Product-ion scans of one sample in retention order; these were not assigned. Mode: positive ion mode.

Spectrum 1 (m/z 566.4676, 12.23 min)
dominant (70-100%): 566.469
major (30-70%): 270.279 / 271.283
minor (10-30%): 321.206 / 322.210 / 547.456
trace (0-10%): 272.286 / 382.259 / 383.262 / 548.460

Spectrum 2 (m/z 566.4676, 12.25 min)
dominant (70-100%): 270.292 / 271.264 / 547.448
major (30-70%): 322.185
minor (10-30%): 272.232 / 321.221 / 383.246 / 548.441
trace (0-10%): 323.150 / 382.264 / 481.323

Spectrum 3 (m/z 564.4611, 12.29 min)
dominant (70-100%): 270.273
major (30-70%): 321.199 / 546.431
trace (0-10%): 265.107 / 382.228 / 547.329

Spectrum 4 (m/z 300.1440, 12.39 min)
dominant (70-100%): 254.291 / 259.002 / 283.232
major (30-70%): 118.043 / 199.179 / 215.040 / 240.095 / 240.977 / 242.048
minor (10-30%): 113.974 / 168.152 / 200.012 / 208.105 / 226.031 / 237.198 / 246.213 / 256.032 / 257.278 / 264.180
trace (0-10%): 81.104 / 142.882 / 209.030 / 230.764 / 281.042 / 287.803

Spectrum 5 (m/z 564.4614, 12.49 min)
dominant (70-100%): 270.329
major (30-70%): 546.499
minor (10-30%): 321.244
trace (0-10%): 265.174 / 382.276

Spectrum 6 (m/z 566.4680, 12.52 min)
dominant (70-100%): 566.469
major (30-70%): 270.280 / 271.283
minor (10-30%): 321.207 / 322.210 / 547.457
trace (0-10%): 221.118 / 272.286 / 323.212 / 382.259 / 383.263 / 548.460 / 564.461

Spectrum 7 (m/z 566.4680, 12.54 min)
dominant (70-100%): 271.342 / 547.474
major (30-70%): 322.248
minor (10-30%): 321.288 / 548.428
trace (0-10%): 272.330 / 323.250 / 382.283 / 383.292

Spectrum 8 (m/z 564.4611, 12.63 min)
dominant (70-100%): 270.232
major (30-70%): 546.396
minor (10-30%): 321.175
trace (0-10%): 265.111 / 270.959 / 382.213

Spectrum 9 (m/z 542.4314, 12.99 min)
dominant (70-100%): 270.279 / 271.282
major (30-70%): 542.431
minor (10-30%): 272.286 / 298.173
trace (0-10%): 115.075 / 169.086 / 197.081 / 198.084 / 288.290 / 289.293 / 297.170 / 523.420

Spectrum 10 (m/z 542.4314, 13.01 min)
dominant (70-100%): 271.260
minor (10-30%): 272.211
trace (0-10%): 289.298 / 297.153 / 298.134 / 523.418

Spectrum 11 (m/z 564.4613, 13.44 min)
dominant (70-100%): 508.353
major (30-70%): 270.264
trace (0-10%): 507.442 / 509.047 / 546.421

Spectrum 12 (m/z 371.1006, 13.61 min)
dominant (70-100%): 266.999 / 285.009 / 355.070
minor (10-30%): 281.051
trace (0-10%): 149.045 / 268.979 / 299.061 / 339.039

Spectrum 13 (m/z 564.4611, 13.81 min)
dominant (70-100%): 270.271
major (30-70%): 564.468
minor (10-30%): 508.413 / 546.438
trace (0-10%): 221.135 / 265.156 / 288.264

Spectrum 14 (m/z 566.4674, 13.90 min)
dominant (70-100%): 270.279 / 271.282
major (30-70%): 566.469
minor (10-30%): 221.117 / 265.144 / 266.147 / 509.402 / 547.456
trace (0-10%): 222.121 / 272.286 / 288.289 / 508.399 / 510.406

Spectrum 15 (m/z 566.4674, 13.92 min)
dominant (70-100%): 270.225 / 271.251
major (30-70%): 509.372
minor (10-30%): 547.405
trace (0-10%): 221.067 / 222.151 / 265.118 / 266.114 / 272.261 / 322.192 / 508.270 / 510.457 / 548.377

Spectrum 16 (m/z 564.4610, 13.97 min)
dominant (70-100%): 270.231 / 508.369
minor (10-30%): 265.090 / 546.425
trace (0-10%): 221.094 / 270.922 / 507.454 / 547.320

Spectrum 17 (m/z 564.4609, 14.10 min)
dominant (70-100%): 270.253 / 508.369
minor (10-30%): 507.490 / 546.398
trace (0-10%): 237.124 / 265.108 / 288.270 / 450.262 / 536.404

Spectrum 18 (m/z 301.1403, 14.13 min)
dominant (70-100%): 245.168 / 283.150
major (30-70%): 171.005 / 241.059
minor (10-30%): 173.115 / 242.044 / 243.066 / 259.162 / 272.269 / 273.156
trace (0-10%): 165.162 / 168.988 / 183.185 / 200.102 / 209.008 / 215.043 / 227.263 / 231.222 / 239.126 / 256.134 / 257.001 / 257.956 / 260.715 / 265.081 / 266.054 / 282.194 / 284.323

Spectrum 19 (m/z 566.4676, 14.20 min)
dominant (70-100%): 270.279 / 271.282 / 566.469
major (30-70%): 509.402
minor (10-30%): 265.143 / 266.147 / 508.396 / 547.455
trace (0-10%): 104.107 / 221.117 / 222.121 / 237.149 / 272.286 / 451.325 / 510.406 / 537.471

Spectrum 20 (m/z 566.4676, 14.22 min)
dominant (70-100%): 270.231 / 271.232 / 509.352
major (30-70%): 547.454
minor (10-30%): 508.366 / 510.369 / 548.427
trace (0-10%): 221.080 / 237.077 / 265.049 / 266.116 / 272.335 / 322.247 / 383.224 / 507.271 / 537.511 / 549.384

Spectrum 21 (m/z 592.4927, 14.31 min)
dominant (70-100%): 592.496
major (30-70%): 298.304
minor (10-30%): 321.202 / 574.495
trace (0-10%): 299.284 / 575.458

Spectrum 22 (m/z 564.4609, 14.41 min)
dominant (70-100%): 270.267
major (30-70%): 508.376
minor (10-30%): 265.145 / 546.419
trace (0-10%): 221.123 / 270.966 / 321.152 / 507.422

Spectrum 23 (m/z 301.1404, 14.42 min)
dominant (70-100%): 245.080 / 283.242
major (30-70%): 240.208 / 241.071 / 273.325
minor (10-30%): 171.184 / 195.112 / 205.073 / 227.173 / 257.175 / 269.127 / 272.273 / 284.201
trace (0-10%): 91.029 / 127.065 / 179.233 / 187.216 / 189.092 / 196.067 / 199.192 / 201.017 / 232.168 / 237.045 / 255.198 / 258.852 / 265.258

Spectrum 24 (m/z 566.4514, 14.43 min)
dominant (70-100%): 104.107 / 566.459
major (30-70%): 270.279 / 271.283
minor (10-30%): 184.073
trace (0-10%): 125.000 / 221.117 / 222.121 / 265.144 / 266.147 / 272.286 / 508.398 / 509.403 / 510.406 / 547.456

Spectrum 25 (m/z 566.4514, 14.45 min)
dominant (70-100%): 270.264 / 271.248
major (30-70%): 509.383 / 547.440
minor (10-30%): 265.095 / 266.117 / 272.220 / 548.466
trace (0-10%): 221.157 / 222.111 / 321.186 / 322.205 / 508.404 / 510.383

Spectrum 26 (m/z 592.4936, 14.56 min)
dominant (70-100%): 298.297
major (30-70%): 574.480
minor (10-30%): 321.206
trace (0-10%): 265.112 / 299.307 / 382.246 / 575.447

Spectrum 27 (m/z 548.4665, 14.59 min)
dominant (70-100%): 270.247
minor (10-30%): 219.173
trace (0-10%): 270.896 / 305.159 / 492.399 / 530.377

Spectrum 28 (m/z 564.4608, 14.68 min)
dominant (70-100%): 270.284 / 508.409
minor (10-30%): 265.135 / 507.413 / 546.445
trace (0-10%): 221.148 / 237.139 / 270.893 / 536.468

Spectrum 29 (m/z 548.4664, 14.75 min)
dominant (70-100%): 270.257
minor (10-30%): 219.154 / 492.354 / 530.367
trace (0-10%): 270.917 / 272.252 / 305.133 / 354.257 / 394.451

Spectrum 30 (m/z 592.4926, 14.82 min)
dominant (70-100%): 298.350
major (30-70%): 574.512
minor (10-30%): 321.228
trace (0-10%): 265.130 / 299.346 / 382.283 / 575.538

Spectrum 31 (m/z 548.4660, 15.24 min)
dominant (70-100%): 270.251
minor (10-30%): 219.155 / 305.137
trace (0-10%): 492.367 / 530.410

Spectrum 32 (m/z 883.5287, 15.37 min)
dominant (70-100%): 282.975 / 623.538
major (30-70%): 601.526
trace (0-10%): 641.554 / 825.683 / 865.437

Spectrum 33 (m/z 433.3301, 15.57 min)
dominant (70-100%): 98.984
major (30-70%): 167.070
minor (10-30%): 149.023 / 168.074 / 208.953 / 210.950
trace (0-10%): 95.085 / 128.954 / 169.075 / 265.989 / 275.987 / 284.755 / 329.701 / 351.157 / 409.060 / 418.436

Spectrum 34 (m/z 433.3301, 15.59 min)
dominant (70-100%): 127.056 / 141.090 / 275.069 / 289.074
major (30-70%): 85.035 / 148.991 / 293.105
minor (10-30%): 99.081 / 167.133 / 168.100 / 307.226 / 320.849 / 322.893 / 414.399 / 415.386 / 416.197
trace (0-10%): 151.005 / 165.168 / 169.098 / 207.183 / 208.116 / 209.007 / 210.868 / 221.116 / 222.116 / 273.863 / 292.168 / 319.038 / 348.122 / 351.195 / 375.102 / 376.311 / 396.795 / 397.404 / 404.432 / 405.387

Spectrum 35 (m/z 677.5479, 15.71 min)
dominant (70-100%): 184.073
minor (10-30%): 185.077 / 186.077
trace (0-10%): 125.000

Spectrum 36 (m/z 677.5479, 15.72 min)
dominant (70-100%): 184.071
minor (10-30%): 184.998 / 658.556
trace (0-10%): 186.018 / 659.561

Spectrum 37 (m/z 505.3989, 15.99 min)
dominant (70-100%): 496.789 / 497.439
major (30-70%): 487.706 / 505.395
minor (10-30%): 403.240 / 444.940 / 445.664 / 447.257 / 448.306 / 460.433 / 485.685 / 489.070
trace (0-10%): 173.945 / 179.116 / 281.214 / 329.331 / 349.372 / 373.103 / 383.054 / 385.349 / 389.185 / 393.018 / 395.386 / 408.925 / 409.764 / 418.082 / 420.107 / 428.268 / 449.213 / 469.383 / 470.266 / 473.295 / 486.591 / 488.425 / 494.265 / 501.846

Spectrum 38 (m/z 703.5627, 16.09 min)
dominant (70-100%): 184.092
minor (10-30%): 184.964 / 684.543
trace (0-10%): 185.980 / 685.516

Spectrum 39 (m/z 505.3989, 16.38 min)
dominant (70-100%): 487.583 / 496.781
major (30-70%): 445.315
minor (10-30%): 393.178 / 432.302 / 442.001 / 446.341 / 447.339 / 455.866 / 469.379 / 486.800 / 488.455 / 497.457
trace (0-10%): 251.306 / 267.298 / 280.188 / 307.053 / 320.180 / 329.278 / 343.374 / 355.809 / 370.824 / 385.281 / 387.101 / 411.086 / 417.088 / 422.685 / 428.108 / 429.207 / 431.227 / 449.274 / 459.456 / 470.128 / 474.326 / 476.220 / 477.546

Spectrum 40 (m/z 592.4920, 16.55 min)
dominant (70-100%): 298.339 / 536.466
minor (10-30%): 535.578 / 574.510
trace (0-10%): 237.155 / 265.157 / 299.083 / 316.363 / 478.394 / 537.486 / 564.538

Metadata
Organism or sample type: Homo sapiens
This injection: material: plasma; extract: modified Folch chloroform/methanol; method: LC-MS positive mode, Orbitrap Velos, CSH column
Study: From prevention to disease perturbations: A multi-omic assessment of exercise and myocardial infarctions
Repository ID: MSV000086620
